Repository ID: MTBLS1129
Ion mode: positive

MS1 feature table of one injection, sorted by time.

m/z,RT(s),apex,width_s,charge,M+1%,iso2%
553.849,247,2.6e4,2,2,87,-
659.801,247,2.4e4,2,-,-,-
676.393,247,2.2e4,1,-,-,-
582.856,247,2.0e4,2,-,-,-
842.493,247,2.0e4,1,-,-,-
833.009,247,1.9e4,1,-,-,-
567.849,247,1.6e4,2,3,151,-
849.270,247,5.0e4,2,2,127,-
670.420,247,5.0e4,3,-,-,-
562.014,247,4.7e4,2,3,89,-
573.519,247,4.5e4,2,-,-,-
582.686,247,3.8e4,3,-,-,-
679.815,247,3.3e4,2,1,70,-
669.814,247,3.1e4,2,-,-,-
567.678,247,2.7e4,2,3,76,-
684.616,247,2.6e4,2,-,-,-
570.177,247,2.6e4,2,2,108,-
680.016,247,2.6e4,2,-,-,-
221.138,247,2.6e4,8,-,-,-
663.407,247,2.5e4,2,-,-,-
569.850,247,2.5e4,2,2,112,-
671.210,247,2.5e4,2,-,-,-
850.755,247,2.4e4,2,-,-,-
566.509,247,2.3e4,1,-,-,-
839.999,247,2.3e4,1,-,-,-
668.805,247,2.2e4,2,-,-,-
667.387,247,1.9e4,2,-,-,-
677.810,247,1.6e4,2,-,-,-
569.352,247,4.8e4,3,3,127,-
568.532,247,4.3e4,2,3,152,-
574.178,247,4.0e4,3,-,-,-
679.226,247,3.9e4,2,-,-,-
566.674,247,3.9e4,2,-,-,-
688.030,247,3.5e4,2,-,-,-
679.421,247,3.4e4,5,-,-,-
687.425,247,3.3e4,2,-,-,-
575.183,247,3.3e4,2,2,76,-
678.619,247,3.2e4,2,-,-,-
569.176,247,3.2e4,3,-,-,-
688.422,247,2.7e4,2,-,-,-
697.425,247,2.6e4,2,-,-,-
692.627,247,2.5e4,1,-,-,-
688.619,247,2.4e4,2,-,-,-
855.524,247,2.1e4,4,-,-,-
177.112,247,2.0e4,6,-,-,-
700.440,248,4.7e4,2,-,-,-
577.682,248,4.3e4,2,2,39,-
871.281,248,4.3e4,3,2,126,-
696.635,248,4.1e4,2,-,-,-
701.432,248,3.9e4,3,-,-,-
575.864,248,3.7e4,2,2,96,-
696.837,248,2.8e4,2,-,-,-
696.231,248,2.8e4,2,-,-,-
588.521,248,2.6e4,2,-,-,-
575.021,248,2.4e4,2,-,-,-
582.523,248,2.3e4,2,-,-,-
560.343,248,2.2e4,3,-,-,-
697.626,248,2.1e4,2,-,-,-
861.763,248,2.1e4,2,-,-,-
681.020,248,2.0e4,1,-,-,-
872.769,248,2.0e4,1,-,-,-
597.528,248,1.8e4,1,-,-,-
584.024,248,5.1e4,2,3,99,-
581.183,248,3.8e4,2,3,80,-
710.237,248,3.1e4,2,-,-,-
577.858,248,2.1e4,1,-,-,-
686.218,248,1.6e4,1,-,-,-
588.688,248,4.6e4,2,-,-,-
881.043,248,4.6e4,3,1,59,67
705.439,248,4.6e4,3,-,-,-
596.192,248,4.4e4,2,-,-,-
705.238,248,4.3e4,3,-,-,-
882.290,248,4.2e4,3,2,127,-
714.043,248,4.1e4,2,-,-,-
604.701,248,4.0e4,3,-,-,-
585.028,248,3.7e4,3,-,-,-
585.186,248,3.4e4,2,2,54,-
589.694,248,3.4e4,2,3,78,-
705.640,248,3.2e4,2,-,-,-
582.356,248,2.5e4,2,-,-,-
592.188,248,2.4e4,2,2,110,-
265.166,248,2.2e4,6,-,-,-
883.778,248,2.1e4,1,-,-,-
601.380,248,4.9e4,3,-,-,-
718.053,248,4.6e4,3,-,-,-
892.052,248,4.6e4,2,1,58,69
599.698,248,3.9e4,3,-,-,-
714.444,248,3.8e4,2,-,-,-
597.196,248,3.5e4,3,2,85,-
597.873,248,2.9e4,2,-,-,-
719.044,248,2.9e4,2,-,-,-
599.870,248,2.6e4,1,-,-,-
604.535,248,2.6e4,2,3,90,-
723.443,248,2.6e4,6,-,-,-
600.049,248,2.4e4,2,-,-,-
597.034,248,2.4e4,1,-,-,-
612.038,248,2.3e4,3,-,-,-
221.135,248,2.3e4,4,-,-,-
723.252,248,2.3e4,2,-,-,-
243.152,248,2.2e4,3,-,-,-
736.650,248,1.8e4,2,-,-,-
719.435,249,5.1e4,3,-,-,-
613.057,249,5.0e4,3,-,-,-
904.551,249,4.8e4,3,2,66,-
726.857,249,4.6e4,2,-,-,-
606.038,249,4.0e4,2,3,97,-
903.058,249,3.9e4,2,1,80,79
610.702,249,3.8e4,3,-,-,-
603.197,249,3.7e4,2,3,61,-
904.300,249,3.4e4,2,2,134,-
722.850,249,3.4e4,2,-,-,-
723.049,249,3.2e4,2,-,-,-
714.248,249,3.1e4,2,-,-,-
607.201,249,2.9e4,2,-,-,-
614.705,249,2.5e4,2,-,-,-
603.696,249,2.3e4,2,2,101,-
736.452,249,4.9e4,3,-,-,-
613.374,249,3.6e4,2,3,168,-
735.661,249,3.6e4,2,-,-,-
914.062,249,3.4e4,2,1,77,81
619.209,249,3.4e4,3,2,75,-
744.468,249,3.1e4,2,-,-,-
731.652,249,2.8e4,2,-,-,-
731.854,249,2.8e4,2,-,-,-
626.880,249,2.5e4,2,3,133,-
740.659,249,2.4e4,2,-,-,-
604.370,249,2.4e4,3,2,98,-
611.874,249,2.4e4,2,3,135,-
531.613,249,2.1e4,2,-,-,-
614.378,249,2.0e4,2,-,-,-
743.664,249,4.6e4,2,-,-,-
613.546,249,4.6e4,3,3,56,-
624.382,249,4.5e4,3,2,91,-
621.051,249,4.5e4,3,-,-,-
745.258,249,4.2e4,3,-,-,-
915.554,249,4.0e4,3,2,69,-
626.712,249,3.6e4,2,2,93,-
621.710,249,3.6e4,3,-,-,-
618.204,249,3.4e4,2,-,-,-
925.071,249,3.4e4,2,1,78,75
611.705,249,3.1e4,2,2,104,-
740.458,249,3.0e4,3,-,-,-
612.545,249,2.9e4,2,-,-,-
537.190,249,2.7e4,2,-,-,-
745.457,249,2.5e4,2,-,-,-
541.192,249,2.4e4,1,-,-,-
749.464,249,2.3e4,1,-,-,-
607.039,249,2.3e4,2,-,-,-
534.762,249,2.2e4,1,-,-,-
622.064,249,2.0e4,1,-,-,-
538.046,249,1.9e4,2,-,-,-
744.661,250,5.1e4,2,1,46,-
753.464,250,4.8e4,3,-,-,-
627.391,250,4.8e4,2,3,94,-
752.469,250,4.7e4,2,-,-,-
634.895,250,4.6e4,3,3,61,-
620.880,250,4.4e4,2,3,76,-
754.059,250,4.1e4,3,-,-,-
617.549,250,4.1e4,3,-,-,-
926.561,250,4.1e4,2,2,62,-
937.569,250,3.6e4,2,2,70,-
761.276,250,3.5e4,3,-,-,-
543.622,250,3.4e4,2,-,-,-
936.079,250,3.3e4,2,2,184,-
753.273,250,3.2e4,2,-,-,-
619.882,250,3.0e4,1,2,121,-
543.772,250,3.0e4,2,-,-,-
625.209,250,2.8e4,2,2,74,-
629.214,250,2.6e4,2,-,-,-
537.340,250,2.5e4,2,-,-,-
537.901,250,2.4e4,2,-,-,-
542.777,250,2.3e4,2,-,-,-
542.919,250,2.2e4,2,-,-,-
537.049,250,2.0e4,1,-,-,-
749.259,250,2.0e4,2,-,-,-
767.471,250,1.9e4,4,-,-,-
549.917,250,4.5e4,2,-,-,-
549.773,250,4.4e4,2,-,-,-
639.560,250,4.1e4,3,-,-,-
638.895,250,3.8e4,2,-,-,-
635.389,250,3.5e4,4,3,120,-
762.869,250,3.4e4,2,-,-,-
543.485,250,3.3e4,3,-,-,-
632.714,250,3.3e4,2,-,-,-
642.724,250,3.3e4,2,3,82,-
549.628,250,3.1e4,2,-,-,-
628.049,250,3.0e4,2,3,103,-
550.627,250,3.0e4,3,-,-,-
550.484,250,3.0e4,2,-,-,-
629.052,250,2.8e4,2,-,-,-
549.070,250,2.7e4,2,-,-,-
633.717,250,2.6e4,2,2,100,-
544.191,250,2.6e4,2,-,-,-
626.211,250,2.6e4,1,-,-,-
640.218,250,2.5e4,2,-,-,-
543.336,250,2.4e4,2,-,-,-
550.765,250,2.3e4,2,-,-,-
636.720,250,2.3e4,2,-,-,-
758.468,250,2.2e4,2,-,-,-
948.085,250,2.0e4,2,-,-,-
